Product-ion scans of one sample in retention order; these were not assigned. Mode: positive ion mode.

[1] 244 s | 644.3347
116.0709|8 200.1140|7 215.1365|11 229.1166|9 229.1503|100
230.1579|14 244.1318|11 257.1497|14 283.1010|13 302.1553|8
308.2007|8 340.1722|10 342.1856|10 416.1805|13 417.1762|10
641.3903|9 642.3432|12 644.3271|19

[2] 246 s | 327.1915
111.0882|19 116.0720|100 168.1380|12 169.1285|38 185.0732|23
185.1596|19 196.1266|19 199.0853|18 211.1431|16 213.1565|14
227.1807|19 244.1337|31 282.1218|15 285.2753|11 305.9912|13
310.2026|25 323.1595|12 324.1605|16

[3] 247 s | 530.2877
116.0664|15 185.1648|12 215.1357|15 229.1538|100 230.1596|13
244.1278|7 255.1089|12 256.1180|8 257.0946|8 267.1298|10
283.1069|17 284.1379|12 301.1223|10 302.1423|8 326.2094|8
328.6755|7 434.1189|7 530.2812|19

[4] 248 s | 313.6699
116.0718|79 117.0757|4 133.1037|4 160.0565|6 178.0605|18
183.1479|7 188.0423|12 206.0553|26 207.0556|4 217.0672|6
223.1504|4 256.0859|3 273.0720|5 273.1324|100 274.1141|5
274.1405|15 301.1296|55 302.1182|7

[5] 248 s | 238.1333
123.1103|14 164.0979|12 177.1020|11 193.1439|11 207.0332|7
238.1354|100

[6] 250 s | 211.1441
91.0561|6 107.0878|7 135.1026|3 155.1410|4 155.1538|4
183.1568|15 190.0551|6 193.0740|4 208.7665|2 211.1407|100

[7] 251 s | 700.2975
86.0986|87 227.1210|25 229.1516|87 233.1699|24 245.1046|28
281.1053|25 281.1296|24 307.1113|69 342.1751|33 420.1492|31
420.1928|100 421.1978|40 455.2065|24 473.2660|55 474.2563|27
567.2319|45 567.2682|54 700.3011|30

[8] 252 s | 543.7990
116.0706|100 117.0773|5 183.1484|4 229.1544|29 230.1199|3
230.1413|6 233.1369|15 255.1136|5 261.1076|4 261.1350|6
271.1836|3 358.1967|4 360.1980|3 376.2155|5 387.1868|4
473.2865|3 505.2468|3 533.2529|3

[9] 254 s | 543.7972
116.0237|10 116.0686|100 183.1491|10 211.1428|12 218.0771|10
218.1187|11 227.1026|10 228.1341|9 229.1545|81 233.1406|25
239.0932|9 261.0970|10 261.1371|16 284.1136|9 386.1857|11
420.1696|10 460.2227|9 505.2482|9

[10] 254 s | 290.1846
177.0617|19 178.1350|23 223.1355|17 232.0854|13 234.1888|11
247.1255|11 248.1335|100 251.0904|23 262.2118|13 264.1044|12
271.0996|14 272.1250|15 275.2544|14 290.1849|89

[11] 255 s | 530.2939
116.0658|20 169.0067|20 183.0875|20 187.0722|28 199.1395|20
227.1039|22 229.1139|33 229.1498|60 262.8995|21 271.1525|44
272.1423|23 299.1366|61 316.1588|22 376.2177|20 389.1728|23
432.2167|20 454.2562|26 530.2873|100

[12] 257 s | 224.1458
133.0645|16 134.0671|25 149.0091|20 151.1355|5 159.9692|16
188.0986|8 189.1628|10 195.0636|17 199.9563|21 201.1293|100
224.1491|20

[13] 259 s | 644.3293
167.1156|7 213.1244|9 227.1212|5 229.1523|100 230.1475|10
255.0900|6 255.1141|13 257.1505|10 283.1042|7 296.1616|8
340.1819|19 344.1644|5 360.1889|12 388.1872|10 416.1880|10
465.2405|5 485.2449|5 644.3286|37

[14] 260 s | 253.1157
191.0139|16 194.0574|17 206.1352|14 207.1132|100 208.1022|33
233.1328|23

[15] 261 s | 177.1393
117.0698|11 177.1404|100

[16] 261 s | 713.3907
173.0734|16 229.1533|100 230.0905|15 230.1611|35 245.1066|20
326.2244|19 342.1845|19 344.1512|16 344.1753|26 360.2097|16
372.1649|16 380.1491|16 442.1772|20 486.2607|23 542.7645|15
565.1014|15 706.3528|16 713.3854|62

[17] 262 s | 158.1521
158.0247|4 158.0536|16 158.1531|100

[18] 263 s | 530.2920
116.0698|35 183.1478|13 206.0564|27 213.1024|11 229.0822|12
229.1529|100 230.1549|34 245.1323|10 261.1315|14 271.1360|23
271.1720|11 273.1062|14 274.1465|17 299.1426|32 301.1113|23
385.1542|14 399.1909|19 400.1946|13

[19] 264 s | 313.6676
86.0998|3 116.0711|100 117.0720|5 118.0643|3 146.0353|4
183.1505|4 188.0428|6 205.0767|3 206.0561|10 211.1392|5
217.0749|3 229.1585|3 231.1230|9 273.0761|5 273.1358|40
274.1313|4 301.1302|28 302.1322|3

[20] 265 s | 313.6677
116.0721|100 117.0764|7 160.0742|8 183.1467|7 206.0551|24
231.1160|8 252.9795|6 253.1448|6 259.1210|10 273.0621|7
273.1363|70 274.1394|9 275.1312|10 288.1085|6 290.9913|7
294.2370|7 301.1248|35 302.1285|10

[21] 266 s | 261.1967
95.0557|7 137.0829|27 191.1481|53 203.0470|41 203.1565|27
238.9974|27 242.1249|14 245.0814|25 255.9960|27 261.1935|100

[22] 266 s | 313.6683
116.0731|100 173.0908|21 188.0440|25 195.1427|33 200.1656|64
206.0459|27 217.1330|24 233.0486|20 259.1169|24 268.1402|26
270.1330|25 273.1340|94 280.1551|24 295.2117|27 297.1500|22
301.0692|22 301.1323|43 307.0771|22

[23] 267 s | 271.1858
111.1188|8 183.1537|15 229.0898|9 253.8960|5 268.0365|6
271.1886|100

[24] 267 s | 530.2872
116.0698|23 127.0909|14 174.0675|16 185.1266|14 229.0309|18
229.1018|16 229.1526|100 244.1200|18 253.1542|17 255.1447|18
272.0523|16 273.1209|21 339.1817|13 398.2258|17 400.1931|16
528.2131|17 528.3807|14 530.2890|48

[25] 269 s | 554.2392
167.1202|10 230.1467|11 236.1495|14 264.1142|58 265.1231|13
269.1203|12 292.0588|15 292.1085|100 293.1125|21 308.1362|15
326.1777|12 326.2094|20 327.1942|9 360.1825|17 360.2016|18
361.1720|10 503.2420|9 552.3749|12

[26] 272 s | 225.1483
97.0644|16 109.0977|3 195.0744|13 207.1113|16 211.1255|12
225.1454|100

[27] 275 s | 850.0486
216.1302|5 237.9797|6 252.1489|6 299.9282|10 320.9196|6
360.1551|6 441.9783|7 451.9507|5 543.9636|8 563.9774|10
655.2780|7 675.9746|12 807.8931|8 808.0016|100 808.9743|14
809.0033|14 836.3795|6 850.0529|30

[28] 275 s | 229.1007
125.0642|30 144.1047|21 181.0498|19 181.0966|100 182.0991|16
182.2210|9 200.1794|18 227.1239|24

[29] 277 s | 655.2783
185.1721|11 230.0993|13 244.1293|48 245.1198|16 308.1738|12
330.0763|15 376.1830|18 376.2336|17 435.9135|17 464.2291|13
505.2052|13 515.2370|12 522.2078|15 537.2307|17 596.2733|30
652.3600|12 653.4146|15 655.2697|100

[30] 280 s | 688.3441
171.1059|24 179.0907|24 183.1452|45 184.1504|29 211.1454|48
231.1195|26 240.0725|28 268.0727|56 326.2066|58 327.2123|43
328.2156|28 335.1517|100 336.1478|29 363.1393|63 364.1389|25
460.2034|49 473.2827|29 688.3349|73

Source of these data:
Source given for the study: Staphylococcus
Acquired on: maXis
Run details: medium: Tryptic Soy Broth; setting: healthy human skin isolate; material: bacterial culture supernatant extract; extract: methanol
Project: Staphylococcus healthy skin isolates
MassIVE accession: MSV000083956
